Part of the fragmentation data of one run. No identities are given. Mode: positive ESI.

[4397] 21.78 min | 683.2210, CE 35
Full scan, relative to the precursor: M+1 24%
Peak	mass/charge	rel_int %
1	651.220	100
2	665.297	57
3	633.502	44
4	400.304	32
5	639.121	30
6	521.373	25
7	289.148	21
8	570.429	20
9	251.161	17
10	450.210	17
11	647.631	12
12	586.384	12
13	607.311	12
14	592.934	11
15	559.421	11
16	395.248	11
17	668.434	11
18	322.687	10
19	569.248	9
20	435.218	9
21	324.997	8
22	652.485	8

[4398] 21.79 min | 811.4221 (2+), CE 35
Peak	mass/charge	rel_int %
1	736.908	100
2	680.218	40
3	1165.507	15
4	793.686	10
5	788.280	10
6	680.919	10
7	722.690	9
8	1164.638	6
9	789.035	6
10	1222.553	6
11	666.171	6
12	1166.434	5
13	1066.455	5
14	737.939	5
15	723.367	5
16	728.617	4
17	666.949	3
18	727.826	3
19	1221.552	3
20	995.498	3
21	794.475	2
22	681.531	2

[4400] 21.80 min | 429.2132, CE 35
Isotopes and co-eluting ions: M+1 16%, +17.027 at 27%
Peak	mass/charge	rel_int %
1	231.206	100
2	339.201	79
3	411.386	45
4	198.111	25
5	249.133	24
6	267.193	23
7	385.431	22
8	342.839	22
9	271.277	21
10	386.883	21
11	355.329	18
12	294.128	18
13	285.192	18
14	213.083	14
15	202.925	12
16	283.191	11
17	146.070	11
18	163.134	11
19	136.037	9
20	299.220	9
21	139.159	9
22	412.288	9

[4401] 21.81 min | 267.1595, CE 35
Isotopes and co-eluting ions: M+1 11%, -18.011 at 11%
Peak	mass/charge	rel_int %
1	249.073	100
2	231.165	39
3	238.968	13
4	250.143	11
5	240.008	7
6	203.107	7
7	175.121	6
8	258.092	6
9	221.112	5
10	173.162	4
11	250.971	4
12	149.189	4
13	219.221	4
14	202.134	3
15	127.031	3
16	204.200	3
17	207.155	3
18	109.143	3
19	236.184	2
20	145.091	2

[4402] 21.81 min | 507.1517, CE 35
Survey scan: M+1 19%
Peak	mass/charge	rel_int %
1	489.130	100
2	376.216	40
3	247.209	35
4	344.986	33
5	461.319	31
6	261.195	28
7	471.117	23
8	418.773	20
9	163.117	18
10	498.216	18
11	426.267	16
12	264.774	15
13	201.120	14
14	324.854	13
15	395.437	13
16	332.904	12
17	401.192	11
18	463.048	10
19	291.094	10
20	181.183	9
21	231.246	9
22	453.287	8

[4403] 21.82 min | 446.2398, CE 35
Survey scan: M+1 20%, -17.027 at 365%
Peak	mass/charge	rel_int %
1	253.983	100
2	428.348	46
3	408.690	20
4	418.249	20
5	402.203	20
6	437.320	18
7	429.213	14
8	375.957	12
9	187.124	11
10	296.110	11
11	266.915	11
12	382.005	10
13	272.105	10
14	337.127	8
15	355.294	7
16	297.220	6
17	249.113	6
18	414.370	6
19	371.761	6
20	284.292	6
21	419.494	6
22	396.427	5

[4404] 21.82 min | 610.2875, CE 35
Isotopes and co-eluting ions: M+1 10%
Peak	mass/charge	rel_int %
1	449.308	100
2	398.273	97
3	448.208	46
4	578.219	43
5	397.256	42
6	195.070	14
7	366.203	14
8	437.259	13
9	369.222	9
10	365.219	7
11	436.223	6
12	236.161	6
13	593.261	6
14	368.215	5
15	196.168	5
16	435.318	5
17	592.268	5
18	237.202	4
19	434.267	2
20	381.195	2
21	399.277	2
22	337.293	2

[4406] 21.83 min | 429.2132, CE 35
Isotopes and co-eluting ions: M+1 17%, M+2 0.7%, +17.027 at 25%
Peak	mass/charge	rel_int %
1	267.230	100
2	368.951	45
3	411.281	44
4	285.221	42
5	393.036	37
6	351.405	32
7	341.261	30
8	286.092	30
9	394.162	29
10	385.264	22
11	220.120	20
12	250.224	18
13	188.168	16
14	241.081	14
15	413.242	14
16	412.259	14
17	355.092	13
18	339.037	13
19	168.990	12
20	195.084	10
21	336.777	10
22	278.960	10

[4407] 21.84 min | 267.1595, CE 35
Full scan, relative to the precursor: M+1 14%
Peak	mass/charge	rel_int %
1	249.023	100
2	231.183	22
3	238.966	11
4	240.144	10
5	218.848	8
6	221.145	7
7	258.172	6
8	203.180	6
9	169.025	4
10	245.307	4
11	119.108	4
12	203.997	4
13	210.936	3
14	249.745	3
15	143.009	3
16	109.088	2
17	183.147	2
18	177.169	2
19	157.162	2
20	127.115	2
21	225.219	2
22	252.100	2

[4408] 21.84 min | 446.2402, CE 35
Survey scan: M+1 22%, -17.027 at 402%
Peak	mass/charge	rel_int %
1	254.186	100
2	428.118	46
3	418.155	30
4	388.711	12
5	428.969	11
6	307.130	11
7	266.989	10
8	341.116	10
9	326.171	7
10	357.249	7
11	409.995	7
12	231.189	6
13	402.177	6
14	271.944	5
15	371.927	5
16	378.182	4
17	178.193	4
18	242.038	3
19	285.121	3

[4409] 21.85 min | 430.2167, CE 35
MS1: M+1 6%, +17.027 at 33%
Peak	mass/charge	rel_int %
1	412.339	100
2	216.123	67
3	421.328	48
4	386.215	37
5	400.329	15
6	199.240	14
7	384.839	13
8	388.919	13
9	250.142	11
10	413.976	11
11	308.191	10
12	267.301	10
13	384.188	9
14	319.166	9
15	394.242	9
16	273.214	8
17	369.955	6
18	420.458	6
19	416.115	6
20	268.215	5
21	402.204	4
22	387.316	4

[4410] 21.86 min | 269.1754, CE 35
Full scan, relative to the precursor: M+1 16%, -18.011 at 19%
Peak	mass/charge	rel_int %
1	233.030	100
2	251.009	64
3	205.202	13
4	250.281	12
5	223.106	3
6	187.133	2

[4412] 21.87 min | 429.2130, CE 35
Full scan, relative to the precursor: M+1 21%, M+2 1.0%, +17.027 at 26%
Peak	mass/charge	rel_int %
1	411.307	100
2	267.045	53
3	271.189	49
4	397.118	34
5	177.224	26
6	309.059	23
7	420.329	20
8	179.027	20
9	346.027	19
10	303.248	18
11	338.315	18
12	383.427	18
13	324.372	15
14	188.928	13
15	341.059	13
16	201.099	10
17	414.088	10
18	399.996	10
19	339.166	9
20	236.207	9
21	301.276	8
22	133.140	7

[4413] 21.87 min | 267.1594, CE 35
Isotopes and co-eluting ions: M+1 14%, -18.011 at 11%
Peak	mass/charge	rel_int %
1	248.997	100
2	231.179	28
3	239.008	21
4	240.037	13
5	250.041	11
6	221.160	8
7	204.139	7
8	203.085	6
9	219.101	6
10	175.096	5
11	222.869	3
12	119.042	3
13	211.155	3
14	212.900	3
15	143.152	2
16	250.935	2
17	202.153	2
18	207.152	2

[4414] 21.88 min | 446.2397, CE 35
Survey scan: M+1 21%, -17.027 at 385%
Peak	mass/charge	rel_int %
1	254.053	100
2	428.214	26
3	418.017	25
4	400.215	11
5	387.244	10
6	410.248	8
7	426.931	6
8	361.056	5
9	180.187	5
10	283.295	5
11	324.330	5
12	236.123	4
13	414.207	4
14	249.158	4
15	266.965	3
16	144.832	3
17	266.286	3
18	198.128	3
19	350.254	3
20	429.199	3
21	272.079	3
22	226.200	2

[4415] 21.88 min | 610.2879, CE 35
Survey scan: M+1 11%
Peak	mass/charge	rel_int %
1	449.235	100
2	398.236	95
3	397.279	49
4	448.214	43
5	578.299	32
6	437.232	14
7	195.090	14
8	366.293	10
9	369.229	9
10	368.271	7
11	236.130	6
12	365.251	6
13	196.044	6
14	436.251	6
15	592.227	5
16	577.397	4
17	237.168	4
18	435.329	3
19	224.203	3
20	593.338	3
21	174.151	3
22	381.232	2

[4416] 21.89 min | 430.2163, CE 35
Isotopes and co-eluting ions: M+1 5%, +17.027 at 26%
Peak	mass/charge	rel_int %
1	412.231	100
2	216.131	41
3	402.359	26
4	421.209	26
5	296.158	25
6	255.071	24
7	373.160	23
8	356.409	22
9	386.134	22
10	290.142	20
11	266.891	18
12	394.386	18
13	332.248	17
14	236.997	16
15	354.827	14
16	311.057	11
17	338.958	10
18	380.163	7
19	330.999	7
20	168.066	6
21	180.045	5
22	205.210	5

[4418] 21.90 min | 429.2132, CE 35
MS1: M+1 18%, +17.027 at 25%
Peak	mass/charge	rel_int %
1	284.227	100
2	411.210	92
3	397.260	85
4	182.818	83
5	164.202	74
6	382.722	65
7	393.265	65
8	179.025	51
9	233.025	50
10	342.376	43
11	419.858	39
12	221.249	39
13	372.023	37
14	289.332	34
15	293.058	34
16	205.227	33
17	274.953	29
18	347.291	29
19	298.192	26
20	340.941	25
21	236.211	25
22	412.126	25

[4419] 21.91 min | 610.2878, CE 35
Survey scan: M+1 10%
Peak	mass/charge	rel_int %
1	398.217	100
2	449.193	84
3	448.191	48
4	397.220	40
5	578.300	32
6	195.082	13
7	366.279	12
8	369.304	10
9	437.221	10
10	196.183	8
11	236.175	7
12	365.218	7
13	436.114	7
14	577.578	5
15	237.252	4
16	368.319	4
17	435.175	4
18	592.337	3
19	174.194	3
20	414.327	2
21	224.218	2
22	434.152	2

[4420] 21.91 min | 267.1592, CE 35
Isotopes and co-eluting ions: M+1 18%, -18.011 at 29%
Peak	mass/charge	rel_int %
1	249.016	100
2	231.179	26
3	238.949	17
4	239.841	14
5	250.030	12
6	203.123	9
7	211.154	7
8	225.210	5
9	175.121	5
10	203.949	5
11	149.130	5
12	221.208	5
13	147.129	3
14	135.178	3
15	255.014	3
16	177.231	3
17	151.177	2
18	197.037	2
19	195.173	2

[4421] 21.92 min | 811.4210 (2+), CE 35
Peak	mass/charge	rel_int %
1	736.949	100
2	680.263	42
3	1165.537	16
4	722.953	13
5	788.278	13
6	681.037	13
7	666.491	9
8	793.650	7
9	1164.475	7
10	788.919	7
11	1066.452	6
12	1222.527	6
13	737.973	5
14	802.065	4
15	1065.407	4
16	1166.538	4
17	665.866	3
18	995.499	3
19	994.497	3
20	1221.506	3
21	308.270	3
22	1223.543	3

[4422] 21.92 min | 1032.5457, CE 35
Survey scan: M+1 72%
Peak	mass/charge	rel_int %
1	1014.425	100
2	900.524	11
3	414.391	11
4	576.340	10
5	396.421	6
6	870.593	5
7	378.433	5
8	558.406	3
9	1015.416	3

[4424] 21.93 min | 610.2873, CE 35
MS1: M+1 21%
Peak	mass/charge	rel_int %
1	398.209	100
2	449.233	94
3	448.214	44
4	397.241	42
5	578.182	37
6	195.081	16
7	437.291	13
8	369.265	10
9	366.256	10
10	236.173	8
11	436.157	7
12	196.216	7
13	368.169	5
14	365.321	5
15	592.232	4
16	337.247	3
17	593.157	3
18	435.228	3
19	381.366	3
20	174.060	3
21	367.202	3
22	237.158	3

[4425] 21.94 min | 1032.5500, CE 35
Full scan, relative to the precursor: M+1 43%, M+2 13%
Peak	mass/charge	rel_int %
1	1014.475	100
2	414.364	10
3	576.437	10
4	396.426	8
5	900.621	7
6	870.499	4
7	558.474	3
8	378.397	3
9	1015.531	2

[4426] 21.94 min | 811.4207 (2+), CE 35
Peak	mass/charge	rel_int %
1	736.737	100
2	680.260	49
3	737.405	40
4	788.486	31
5	1165.492	23
6	666.315	21
7	680.983	16
8	722.768	15
9	794.101	11
10	1164.547	10
11	1066.482	9
12	1222.679	7
13	793.337	6
14	1065.424	6
15	1166.432	6
16	1221.693	6
17	728.488	5
18	727.685	5
19	995.365	4
20	723.567	4
21	308.237	3
22	994.380	3

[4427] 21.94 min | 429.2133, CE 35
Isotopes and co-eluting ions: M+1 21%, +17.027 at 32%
Peak	mass/charge	rel_int %
1	420.467	100
2	411.213	92
3	287.179	85
4	330.297	74
5	297.300	72
6	337.316	64
7	367.014	49
8	397.127	45
9	215.217	44
10	261.117	42
11	165.034	36
12	345.345	35
13	347.723	31
14	385.208	28
15	236.041	25
16	333.141	23
17	349.250	23
18	325.278	22
19	336.142	20
20	191.195	20
21	341.075	19
22	401.438	19

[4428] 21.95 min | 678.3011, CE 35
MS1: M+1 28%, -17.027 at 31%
Peak	mass/charge	rel_int %
1	233.199	100
2	463.128	65
3	248.982	48
4	215.084	33
5	660.147	28
6	426.979	23
7	445.293	22
8	392.984	21
9	481.114	20
10	231.010	20
11	251.065	19
12	205.149	14
13	377.178	11
14	435.133	9
15	643.073	8
16	429.155	7
17	412.264	7
18	295.279	7
19	419.053	7
20	399.214	6
21	634.352	5
22	498.587	5

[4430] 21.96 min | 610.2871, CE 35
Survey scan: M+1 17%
Peak	mass/charge	rel_int %
1	398.267	100
2	449.221	100
3	397.277	52
4	448.196	50
5	578.196	42
6	195.096	14
7	437.199	13
8	366.236	13
9	369.304	9
10	365.184	8
11	236.180	8
12	436.200	7
13	368.174	7
14	196.163	6
15	435.186	5
16	592.176	5
17	237.219	3
18	593.289	3
19	174.175	2
20	349.304	2

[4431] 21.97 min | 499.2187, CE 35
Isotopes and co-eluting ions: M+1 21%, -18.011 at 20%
Peak	mass/charge	rel_int %
1	481.027	100
2	251.102	61
3	437.220	55
4	453.253	53
5	233.103	42
6	307.036	33
7	463.545	27
8	462.894	24
9	205.197	20
10	187.203	15
11	337.190	14
12	418.895	12
13	418.114	9
14	447.899	9
15	230.966	8
16	434.991	8
17	213.206	7
18	163.119	6
19	474.821	6
20	396.805	5
21	263.943	5
22	481.875	4

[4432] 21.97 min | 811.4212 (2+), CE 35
Peak	mass/charge	rel_int %
1	736.931	100
2	680.456	42
3	788.460	17
4	1165.487	16
5	666.277	13
6	722.815	10
7	793.725	9
8	679.797	9
9	1066.424	7
10	1222.508	5
11	737.889	5
12	1164.411	5
13	1166.523	5
14	802.005	4
15	1065.398	4
16	727.930	4
17	1221.528	3
18	681.439	3
19	995.476	3
20	1223.437	3
21	994.336	2
22	308.165	2

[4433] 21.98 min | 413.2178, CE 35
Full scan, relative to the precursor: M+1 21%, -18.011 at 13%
Peak	mass/charge	rel_int %
1	395.430	100
2	381.296	82
3	315.215	73
4	269.182	69
5	344.149	52
6	377.126	49
7	404.363	42
8	389.205	41
9	382.693	36
10	339.411	32
11	289.014	28
12	163.071	27
13	394.661	26
14	186.958	24
15	287.000	23
16	247.966	22
17	331.331	20
18	344.964	19
19	151.184	18
20	389.823	17
21	350.174	17
22	171.174	16

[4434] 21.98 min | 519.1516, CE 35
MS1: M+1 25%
Peak	mass/charge	rel_int %
1	501.267	100
2	357.038	55
3	339.121	43
4	473.174	42
5	280.857	41
6	307.041	25
7	337.232	23
8	233.202	16
9	447.450	16
10	482.893	15
11	325.252	15
12	354.378	15
13	438.374	14
14	305.163	14
15	417.279	14
16	163.169	13
17	273.130	13
18	315.267	12
19	239.293	12
20	458.240	11
21	474.510	11
22	181.060	10

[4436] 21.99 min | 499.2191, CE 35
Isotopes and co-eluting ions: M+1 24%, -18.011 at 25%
Peak	mass/charge	rel_int %
1	480.943	100
2	251.047	67
3	463.161	55
4	233.020	48
5	437.235	46
6	205.239	33
7	453.090	17
8	187.050	16
9	419.217	12
10	445.112	11
11	159.153	8
12	215.141	5
13	223.074	4
14	307.280	4
15	319.063	4
16	161.067	3
17	475.678	3
18	417.051	3
19	263.026	3
20	213.208	3
21	323.275	3
22	359.059	3

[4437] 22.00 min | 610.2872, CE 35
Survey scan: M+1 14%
Peak	mass/charge	rel_int %
1	398.256	100
2	449.235	89
3	448.246	53
4	397.245	45
5	578.242	34
6	195.049	15
7	437.283	13
8	366.311	9
9	369.219	8
10	436.243	7
11	236.231	7
12	365.189	6
13	196.105	6
14	368.280	4
15	237.243	4
16	174.124	4
17	577.455	3
18	592.395	3
19	337.238	3
20	191.985	2
21	224.277	2
22	593.323	2

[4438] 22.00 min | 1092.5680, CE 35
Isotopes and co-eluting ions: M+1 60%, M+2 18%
Peak	mass/charge	rel_int %
1	1032.453	100
2	1074.434	8
3	1014.554	3

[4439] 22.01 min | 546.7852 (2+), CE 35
Peak	mass/charge	rel_int %
1	533.431	100
2	497.983	80
3	534.577	44
4	405.020	38
5	472.206	35
6	583.076	30
7	642.283	27
8	736.283	26
9	744.728	26
10	737.297	23
11	571.258	23
12	491.585	22
13	808.332	21
14	535.271	21
15	680.391	19
16	474.630	18
17	524.898	18
18	406.263	18
19	489.386	17
20	643.220	16
21	321.772	16
22	455.098	14

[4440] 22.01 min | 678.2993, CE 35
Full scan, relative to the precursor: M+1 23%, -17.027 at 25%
Peak	mass/charge	rel_int %
1	463.168	100
2	233.154	90
3	481.096	74
4	251.019	51
5	445.044	46
6	419.249	41
7	205.165	24
8	215.221	20
9	230.981	18
10	359.201	17
11	249.139	16
12	341.289	13
13	323.338	10
14	213.079	10
15	427.181	10
16	417.243	10
17	377.419	9
18	480.460	9
19	401.220	8
20	207.159	8
21	660.338	7
22	197.176	6

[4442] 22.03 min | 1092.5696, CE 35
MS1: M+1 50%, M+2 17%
Peak	mass/charge	rel_int %
1	1032.436	100
2	1074.450	9
3	1014.628	2

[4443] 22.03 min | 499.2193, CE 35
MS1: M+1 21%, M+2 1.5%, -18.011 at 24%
Peak	mass/charge	rel_int %
1	480.957	100
2	251.036	72
3	437.276	64
4	233.177	60
5	205.181	42
6	463.002	33
7	337.235	26
8	453.230	25
9	307.056	15
10	489.722	14
11	230.901	13
12	187.173	12
13	341.032	11
14	477.501	10
15	177.196	9
16	147.192	8
17	189.160	8
18	163.102	7
19	350.395	7
20	469.828	6
21	391.347	6
22	213.187	5

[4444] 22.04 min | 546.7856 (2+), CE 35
Peak	mass/charge	rel_int %
1	498.116	100
2	533.404	74
3	534.911	48
4	737.252	47
5	405.059	41
6	642.272	34
7	489.213	31
8	525.061	28
9	255.188	25
10	808.318	23
11	643.352	22
12	809.313	21
13	571.095	20
14	473.293	19
15	509.537	19
16	385.316	19
17	744.782	19
18	496.931	18
19	414.812	18
20	529.248	18
21	736.204	17
22	435.185	16

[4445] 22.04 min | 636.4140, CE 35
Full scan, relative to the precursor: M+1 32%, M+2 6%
Peak	mass/charge	rel_int %
1	576.389	100
2	547.288	10
3	618.382	5
4	435.250	3

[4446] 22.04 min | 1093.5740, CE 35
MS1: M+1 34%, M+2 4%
Peak	mass/charge	rel_int %
1	1033.455	100
2	1075.548	8

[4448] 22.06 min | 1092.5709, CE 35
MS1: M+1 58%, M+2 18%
Peak	mass/charge	rel_int %
1	1032.406	100
2	1074.584	9
3	1014.547	2

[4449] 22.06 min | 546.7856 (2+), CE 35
Peak	mass/charge	rel_int %
1	736.791	100
2	497.993	100
3	583.070	84
4	533.520	74
5	534.735	70
6	642.245	60
7	525.317	51
8	255.250	45
9	472.105	44
10	404.787	31
11	489.622	30
12	571.230	28
13	737.589	28
14	643.198	28
15	657.008	28
16	808.510	26
17	483.711	26
18	1066.400	24
19	435.100	24
20	475.806	24
21	415.037	22
22	574.503	21

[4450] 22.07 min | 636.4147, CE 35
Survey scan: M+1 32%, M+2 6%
Peak	mass/charge	rel_int %
1	576.401	100
2	547.239	10
3	618.457	4
4	435.240	3

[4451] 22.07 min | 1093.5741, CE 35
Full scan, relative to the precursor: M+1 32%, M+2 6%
Peak	mass/charge	rel_int %
1	1033.389	100
2	1075.483	8

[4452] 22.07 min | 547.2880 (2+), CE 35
Peak	mass/charge	rel_int %
1	435.203	100
2	255.227	65
3	535.264	51
4	737.409	39
5	405.142	28
6	745.103	21
7	533.519	19
8	583.426	18
9	273.225	18
10	385.275	17
11	472.279	17
12	571.800	17
13	535.963	16
14	493.298	15
15	474.998	15
16	525.154	15
17	491.733	15
18	475.729	13
19	497.707	13
20	498.867	13
21	483.723	12
22	529.384	12

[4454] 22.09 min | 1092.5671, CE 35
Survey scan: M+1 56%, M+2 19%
Peak	mass/charge	rel_int %
1	1032.457	100
2	1074.506	8

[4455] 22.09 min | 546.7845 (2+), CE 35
Peak	mass/charge	rel_int %
1	497.980	100
2	534.773	56
3	736.654	56
4	642.267	49
5	533.906	45
6	533.248	45
7	583.059	44
8	737.440	42
9	404.692	36
10	680.127	32
11	414.777	31
12	535.402	31
13	483.916	31
14	643.407	31
15	472.234	26
16	489.374	24
17	525.202	23
18	529.232	23
19	509.913	22
20	571.269	21
21	336.153	21
22	491.365	19

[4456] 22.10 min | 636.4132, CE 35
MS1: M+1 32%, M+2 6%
Peak	mass/charge	rel_int %
1	576.374	100
2	547.327	10
3	618.387	4
4	435.215	3

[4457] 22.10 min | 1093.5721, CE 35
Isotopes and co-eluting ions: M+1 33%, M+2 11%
Peak	mass/charge	rel_int %
1	1033.448	100
2	1075.530	11
3	1032.689	10
4	1015.675	2

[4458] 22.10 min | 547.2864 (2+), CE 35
Peak	mass/charge	rel_int %
1	583.341	100
2	534.121	97
3	498.439	93
4	535.042	81
5	529.184	78
6	492.746	58
7	535.742	54
8	435.281	53
9	644.090	49
10	255.342	48
11	499.242	42
12	736.739	39
13	273.114	39
14	399.160	36
15	473.283	36
16	745.896	35
17	396.619	32
18	737.463	32
19	355.122	31
20	474.222	29
21	501.391	29
22	642.472	28

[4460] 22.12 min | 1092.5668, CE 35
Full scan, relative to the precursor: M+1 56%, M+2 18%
Peak	mass/charge	rel_int %
1	1032.399	100
2	1074.480	9

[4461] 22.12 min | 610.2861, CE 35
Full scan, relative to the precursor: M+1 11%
Peak	mass/charge	rel_int %
1	449.206	100
2	398.232	98
3	448.247	56
4	397.220	49
5	578.444	31
6	195.167	13
7	437.258	13
8	577.795	12
9	366.310	11
10	369.236	9
11	368.260	8
12	236.121	8
13	436.301	7
14	365.267	6
15	196.133	6
16	592.333	5
17	237.213	4
18	593.331	3
19	174.107	3
20	435.296	3
21	381.253	2
22	175.121	2

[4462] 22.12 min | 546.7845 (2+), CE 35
Peak	mass/charge	rel_int %
1	498.028	100
2	534.657	94
3	533.438	92
4	736.695	60
5	404.947	49
6	642.366	44
7	571.303	43
8	583.394	37
9	737.336	36
10	524.891	35
11	744.907	35
12	472.255	32
13	680.166	28
14	528.274	26
15	809.428	25
16	484.001	24
17	491.472	20
18	455.082	19
19	473.221	18
20	475.227	18
21	625.406	18
22	489.926	16

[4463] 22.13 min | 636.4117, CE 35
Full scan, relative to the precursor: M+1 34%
Peak	mass/charge	rel_int %
1	576.397	100
2	547.226	9
3	618.500	4
4	435.210	3

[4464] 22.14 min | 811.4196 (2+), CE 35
Peak	mass/charge	rel_int %
1	736.780	100
2	680.274	62
3	737.460	40
4	788.577	28
5	1165.495	20
6	666.513	17
7	681.012	14
8	723.038	14
9	793.675	12
10	1164.507	9
11	1222.588	9
12	1066.396	9
13	1166.549	6
14	1065.419	5
15	995.387	4
16	1223.528	4
17	728.564	4
18	1221.654	4
19	794.579	3
20	994.427	3
21	456.298	3
22	727.819	3

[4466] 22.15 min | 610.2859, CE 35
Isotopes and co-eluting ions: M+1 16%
Peak	mass/charge	rel_int %
1	449.208	100
2	398.251	94
3	397.189	46
4	448.196	46
5	578.287	33
6	195.080	14
7	437.257	13
8	366.218	12
9	369.227	8
10	236.140	8
11	196.164	7
12	365.214	7
13	436.191	7
14	368.244	6
15	237.212	5
16	592.198	5
17	593.204	3
18	577.418	3
19	435.227	3
20	174.224	3
21	414.339	3
22	561.207	3

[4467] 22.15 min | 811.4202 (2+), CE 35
Peak	mass/charge	rel_int %
1	736.976	100
2	680.474	53
3	1165.512	20
4	722.930	17
5	788.323	16
6	666.169	12
7	793.652	11
8	679.812	10
9	736.332	9
10	1164.481	7
11	788.995	7
12	1222.518	6
13	1066.437	6
14	728.148	6
15	737.936	6
16	1166.585	6
17	1065.386	5
18	995.468	4
19	666.939	3
20	801.850	3
21	1221.565	3
22	1223.507	2

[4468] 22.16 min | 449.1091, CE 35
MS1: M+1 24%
Peak	mass/charge	rel_int %
1	287.080	100
2	269.014	5
3	431.351	3
4	268.293	3
5	382.701	2
6	405.168	2

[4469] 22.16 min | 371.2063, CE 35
Peak	mass/charge	rel_int %
1	353.011	100
2	339.288	54
3	362.044	54
4	122.013	28
5	327.205	22
6	308.152	20
7	282.215	17
8	355.783	17
9	275.154	15
10	355.075	14
11	301.217	14
12	273.135	13
13	341.135	12
14	325.157	12
15	297.704	12
16	238.845	11
17	217.010	11
18	333.670	10
19	342.389	10
20	329.157	10
21	283.293	8
22	149.161	8

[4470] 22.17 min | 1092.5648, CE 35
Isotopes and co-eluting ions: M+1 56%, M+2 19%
Peak	mass/charge	rel_int %
1	1032.474	100
2	1074.458	10
3	1014.411	2

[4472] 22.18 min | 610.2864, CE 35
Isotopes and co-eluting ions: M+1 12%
Peak	mass/charge	rel_int %
1	449.237	100
2	398.256	97
3	448.211	52
4	397.240	48
5	578.339	35
6	366.227	15
7	195.074	13
8	437.254	10
9	365.207	9
10	368.356	8
11	369.244	8
12	196.124	7
13	236.158	6
14	436.178	5
15	237.291	5
16	593.277	5
17	592.126	4
18	577.380	3
19	561.115	2
20	435.348	2

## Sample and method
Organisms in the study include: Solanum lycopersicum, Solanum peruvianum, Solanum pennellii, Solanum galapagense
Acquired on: LTQ-FT (Thermo Fisher Scientific)
Sample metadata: organism: Solanum habrochaites; cultivar: LA1777; tissue: fruit
Project: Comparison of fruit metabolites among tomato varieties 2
